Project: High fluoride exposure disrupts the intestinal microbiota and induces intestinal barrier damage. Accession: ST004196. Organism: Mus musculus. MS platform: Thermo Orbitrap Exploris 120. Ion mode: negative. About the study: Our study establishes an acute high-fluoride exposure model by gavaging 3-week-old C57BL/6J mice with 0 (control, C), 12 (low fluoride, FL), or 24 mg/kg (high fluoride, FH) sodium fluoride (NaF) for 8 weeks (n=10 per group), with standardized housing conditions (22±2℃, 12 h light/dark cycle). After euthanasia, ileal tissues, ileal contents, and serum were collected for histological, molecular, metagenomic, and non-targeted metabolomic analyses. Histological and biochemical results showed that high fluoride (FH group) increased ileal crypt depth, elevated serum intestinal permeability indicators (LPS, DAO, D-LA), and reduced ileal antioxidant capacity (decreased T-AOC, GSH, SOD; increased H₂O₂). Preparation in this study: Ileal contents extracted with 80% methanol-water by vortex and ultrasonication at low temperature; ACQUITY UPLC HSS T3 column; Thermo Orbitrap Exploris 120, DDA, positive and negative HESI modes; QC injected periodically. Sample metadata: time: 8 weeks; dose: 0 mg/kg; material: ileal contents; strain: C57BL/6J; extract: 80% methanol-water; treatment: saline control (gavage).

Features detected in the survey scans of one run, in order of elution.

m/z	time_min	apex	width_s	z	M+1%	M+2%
508.3272	4.48	1.7e6	2	1	34	-
813.5498	4.48	8.6e5	3	-	-	-
373.2586	4.48	5.4e5	2	-	-	-
252.0729	4.48	5.4e5	4	-	-	-
486.9585	4.48	4.8e5	1	-	-	-
546.2559	4.48	4.1e5	4	-	-	-
549.2513	4.48	4.0e5	2	-	-	-
457.2617	4.48	2.8e6	4	-	-	-
399.1947	4.48	7.3e5	2	-	-	-
417.2479	4.48	5.4e5	2	-	-	-
499.7508	4.48	5.2e5	3	2	72	-
330.1375	4.48	5.1e5	2	-	-	-
754.5182	4.48	5.1e5	2	-	-	-
523.2000	4.48	4.8e5	8	-	-	-
472.2438	4.48	4.7e5	6	-	-	-
475.2891	4.48	4.4e5	3	-	-	-
381.1934	4.48	3.9e5	5	-	-	-
813.4621	4.48	3.9e5	2	-	-	-
891.4915	4.49	2.3e6	3	-	-	-
365.2090	4.49	2.1e6	3	1	22	31
829.5456	4.49	8.2e5	6	-	-	-
811.5336	4.49	6.0e5	3	1	64	-
815.4599	4.49	5.2e5	2	-	-	-
288.6190	4.49	1.7e6	16	-	-	-
441.2399	4.49	9.8e5	2	1	32	30
489.3203	4.49	9.7e5	4	-	-	-
513.2891	4.49	8.1e5	4	-	-	-
447.1685	4.49	6.0e5	4	-	-	-
735.5036	4.49	5.8e5	2	1	61	-
374.1717	4.49	4.5e5	8	-	-	-
659.4732	4.49	4.3e5	2	-	-	-
510.2215	4.49	4.1e5	8	-	-	-
490.0740	4.49	4.0e5	2	-	-	-
392.2281	4.50	1.7e6	3	1	28	-
221.0850	4.50	1.6e6	11	2	27	-
429.1574	4.50	1.6e6	3	1	31	-
515.2667	4.50	1.4e6	4	-	-	-
589.1622	4.50	1.2e6	7	-	-	-
753.5141	4.50	7.8e5	3	-	-	-
503.3000	4.50	6.4e5	4	1	37	-
333.0893	4.50	5.9e5	2	-	-	-
485.2907	4.50	1.9e6	2	1	36	-
199.8046	4.50	1.2e6	4	-	-	-
507.2728	4.50	1.1e6	26	-	-	-
277.7696	4.50	9.1e5	4	-	-	-
279.7665	4.50	7.6e5	5	-	-	-
458.2656	4.50	7.1e5	4	1	21	-
360.1080	4.50	5.4e5	2	-	-	-
461.7363	4.50	4.4e5	3	-	-	-
892.4946	4.51	1.4e6	3	-	-	-
128.0099	4.51	6.7e5	8	-	-	-
415.0479	4.51	4.9e5	2	-	-	-
535.2355	4.51	4.7e5	4	-	-	-
479.3005	4.51	4.2e5	2	-	-	-
301.2014	4.51	1.9e6	3	1	20	-
501.2844	4.51	1.5e6	2	1	27	-
499.2697	4.51	1.4e6	2	-	-	-
544.2594	4.51	1.3e6	2	-	-	-
481.3160	4.51	8.8e5	2	1	22	-
516.2701	4.51	4.7e5	3	-	-	-
539.3235	4.51	4.0e5	3	-	-	-
493.3164	4.51	3.9e5	2	-	-	-
197.8075	4.52	3.0e6	4	-	-	-
195.8105	4.52	2.2e6	4	-	-	-
473.2564	4.52	6.1e5	2	-	-	-
311.1680	4.52	6.1e5	16	-	-	-
498.7441	4.52	5.2e5	2	-	-	-
316.6319	4.52	4.1e5	2	-	-	-
527.2672	4.52	2.3e6	6	1	36	-
500.2749	4.52	9.2e5	2	-	-	-
970.7072	4.52	5.2e5	2	1	67	-
929.6077	4.53	6.4e5	1	1	60	-
432.2213	4.53	4.1e5	12	-	-	-
527.2950	4.53	4.0e5	1	-	-	-
831.5610	4.53	3.0e6	2	1	63	-
373.1682	4.53	2.2e6	8	-	-	-
737.5195	4.53	1.6e6	2	1	61	-
570.3097	4.53	7.2e5	6	-	-	-
572.3247	4.53	5.8e5	5	-	-	-
568.1213	4.53	4.3e5	4	-	-	-
478.2933	4.53	4.1e5	19	-	-	-
704.9029	4.53	2.1e6	3	2	105	-
351.2172	4.53	7.5e5	8	-	-	-
909.5517	4.53	7.2e5	2	-	-	-
594.2127	4.53	4.8e5	4	-	-	-
878.5137	4.53	4.0e5	4	-	-	-
500.7594	4.54	2.8e6	6	2	65	-
99.5036	4.54	1.4e6	3	-	-	-
454.3297	4.54	1.2e6	3	-	-	-
939.5848	4.54	1.1e6	6	1	74	-
454.2464	4.54	1.1e6	3	-	-	-
98.9389	4.54	8.2e5	8	-	-	-
917.4947	4.54	5.5e5	7	-	-	-
915.4898	4.54	5.0e5	3	-	-	-
933.5005	4.54	4.7e5	2	-	-	-
444.2592	4.54	2.9e6	6	-	-	-
445.2523	4.54	2.8e6	6	1	29	-
90.8423	4.54	1.3e6	2	-	-	-
816.4691	4.54	9.6e5	2	-	-	-
99.6150	4.54	7.1e5	2	-	-	-
